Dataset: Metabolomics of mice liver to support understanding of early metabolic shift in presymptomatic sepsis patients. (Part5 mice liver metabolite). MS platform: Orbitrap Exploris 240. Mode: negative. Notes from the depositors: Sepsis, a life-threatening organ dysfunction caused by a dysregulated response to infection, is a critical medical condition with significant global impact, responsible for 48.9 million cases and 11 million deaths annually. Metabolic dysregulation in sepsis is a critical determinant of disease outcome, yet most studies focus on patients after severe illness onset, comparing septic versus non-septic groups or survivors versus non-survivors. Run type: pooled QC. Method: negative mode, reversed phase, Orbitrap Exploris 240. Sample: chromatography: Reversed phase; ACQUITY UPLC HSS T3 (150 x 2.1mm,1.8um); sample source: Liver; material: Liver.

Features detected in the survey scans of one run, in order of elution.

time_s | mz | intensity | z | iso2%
402 | 286.177 | 1.0e5 | - | -
402 | 619.307 | 1.0e5 | - | -
402 | 657.846 | 1.0e5 | - | -
402 | 409.091 | 9.7e4 | - | -
402 | 440.035 | 9.7e4 | - | -
402 | 487.109 | 8.9e4 | - | -
402 | 503.180 | 7.7e4 | - | -
402 | 364.188 | 7.2e4 | - | -
402 | 373.115 | 7.0e4 | - | -
402 | 436.111 | 5.8e4 | - | -
402 | 419.121 | 5.1e4 | - | -
403 | 366.180 | 1.2e5 | - | -
403 | 393.199 | 1.2e5 | 1 | -
403 | 429.120 | 6.2e4 | - | -
403 | 389.186 | 4.7e4 | - | -
403 | 791.905 | 3.8e4 | - | -
404 | 435.238 | 6.3e4 | - | -
404 | 316.167 | 2.5e5 | - | -
404 | 225.008 | 8.4e4 | - | -
404 | 415.220 | 8.0e4 | - | -
404 | 405.251 | 6.8e4 | - | -
404 | 406.235 | 6.2e4 | - | -
404 | 479.299 | 6.1e4 | - | -
404 | 341.935 | 5.8e4 | - | -
404 | 332.165 | 5.8e4 | - | -
405 | 371.230 | 9.9e4 | - | -
405 | 121.029 | 9.7e4 | - | -
405 | 487.161 | 9.7e4 | - | -
405 | 350.172 | 9.5e4 | - | -
405 | 899.430 | 5.0e4 | - | -
405 | 646.848 | 4.5e4 | 2 | -
405 | 754.383 | 4.4e4 | 2 | -
405 | 879.446 | 1.1e5 | 2 | -
405 | 452.238 | 9.3e4 | - | -
405 | 374.222 | 8.2e4 | - | -
405 | 401.241 | 8.2e4 | - | -
405 | 207.012 | 7.1e4 | - | -
405 | 334.178 | 6.1e4 | - | -
405 | 384.250 | 6.0e4 | - | -
405 | 641.312 | 4.2e4 | - | -
